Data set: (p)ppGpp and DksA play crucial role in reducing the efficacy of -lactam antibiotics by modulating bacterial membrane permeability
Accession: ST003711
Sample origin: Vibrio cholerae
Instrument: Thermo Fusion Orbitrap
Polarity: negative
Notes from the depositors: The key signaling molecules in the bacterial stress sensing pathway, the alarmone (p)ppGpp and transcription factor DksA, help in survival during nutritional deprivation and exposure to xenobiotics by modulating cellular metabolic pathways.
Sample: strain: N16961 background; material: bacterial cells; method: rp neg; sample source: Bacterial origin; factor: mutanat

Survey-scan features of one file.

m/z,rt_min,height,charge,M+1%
334.8803,2.03,4.1e3,-,-
274.8590,2.03,4.0e3,-,-
460.8559,2.03,3.3e3,-,-
388.0198,2.03,3.3e3,-,-
267.9994,2.06,2.9e4,-,-
371.9012,2.06,2.5e4,-,-
248.9606,2.06,2.4e4,-,-
188.0564,2.06,2.4e4,-,-
314.0049,2.06,2.0e4,-,-
398.0485,2.06,1.6e4,-,-
215.1038,2.06,1.6e4,-,-
353.8961,2.06,1.6e4,-,-
226.9093,2.06,1.6e4,-,-
258.9161,2.06,1.5e4,-,-
307.8562,2.06,1.5e4,-,-
375.8781,2.06,1.4e4,-,-
146.9613,2.06,1.2e4,-,-
203.9366,2.06,1.1e4,-,-
330.9950,2.06,9.4e3,-,-
101.9408,2.06,9.3e3,-,-
335.9871,2.06,9.0e3,-,-
424.8183,2.06,8.7e3,-,-
310.9312,2.06,8.7e3,-,-
390.9400,2.06,8.3e3,-,-
119.9074,2.06,7.9e3,-,-
136.8629,2.06,7.8e3,-,-
394.8910,2.06,7.5e3,-,-
240.9028,2.06,7.1e3,-,-
320.9039,2.06,6.7e3,-,-
331.0583,2.06,6.6e3,-,-
219.9312,2.06,6.5e3,-,-
324.8810,2.06,6.1e3,-,-
228.0068,2.06,6.0e3,-,-
375.8436,2.06,5.5e3,-,-
384.9354,2.06,5.4e3,-,-
157.0141,2.06,5.1e3,-,-
343.8937,2.06,5.1e3,-,-
163.9134,2.06,5.0e3,-,-
159.8867,2.06,3.4e3,-,-
205.9359,2.09,1.7e4,-,-
295.9052,2.09,5.8e3,-,-
211.9145,2.09,5.7e3,-,-
333.9383,2.09,5.2e3,-,-
415.0389,2.09,4.1e3,-,-
161.8756,2.09,3.4e3,-,-
90.9525,2.09,3.0e3,-,-
608.0797,2.09,2.5e3,-,-
161.9136,2.12,3.5e3,-,-
373.2094,2.12,3.0e3,-,-
135.0311,2.12,2.8e3,-,-
274.9763,2.15,1.9e4,-,-
397.9167,2.15,1.1e4,-,-
220.9401,2.15,9.2e3,-,-
448.0876,2.15,7.5e3,-,-
245.9473,2.15,5.0e3,-,-
286.9747,2.15,4.3e3,-,-
91.2347,2.15,4.3e3,-,-
267.8984,2.15,3.9e3,-,-
173.1183,2.15,3.3e3,-,-
200.9718,2.18,3.4e4,-,-
300.9920,2.18,3.2e4,-,-
259.0042,2.18,3.2e4,-,-
449.9481,2.18,3.1e4,-,-
232.9884,2.18,3.1e4,-,-
251.9131,2.18,3.1e4,-,-
329.9294,2.18,2.9e4,-,-
257.9475,2.18,2.8e4,-,-
204.9934,2.18,2.7e4,-,-
278.9321,2.18,2.7e4,-,-
206.9153,2.18,2.7e4,-,-
355.9451,2.18,2.6e4,-,-
235.9190,2.18,2.5e4,-,-
218.9446,2.18,2.3e4,-,-
223.9789,2.18,2.2e4,-,-
301.8956,2.18,2.2e4,-,-
288.9656,2.18,2.1e4,-,-
236.9688,2.18,2.0e4,-,-
176.9749,2.18,1.9e4,-,-
199.9419,2.18,1.8e4,-,-
342.0056,2.18,1.8e4,-,-
259.9466,2.18,1.7e4,-,-
423.9326,2.18,1.6e4,-,-
310.9474,2.18,1.5e4,-,-
245.8784,2.18,1.5e4,-,-
372.9351,2.18,1.3e4,-,-
282.9710,2.18,1.2e4,-,-
268.9032,2.18,1.2e4,-,-
151.0260,2.18,1.2e4,-,-
298.9305,2.18,1.2e4,-,-
379.9117,2.18,1.1e4,-,-
236.9782,2.18,1.1e4,-,-
286.9321,2.18,1.0e4,-,-
275.8657,2.18,1.0e4,-,-
239.8890,2.18,1.0e4,-,-
363.9876,2.18,1.0e4,-,-
378.8694,2.18,1.0e4,-,-
265.9188,2.18,9.3e3,-,-
172.9542,2.18,9.2e3,-,-
314.9868,2.18,9.0e3,-,-
346.9196,2.18,8.8e3,-,-
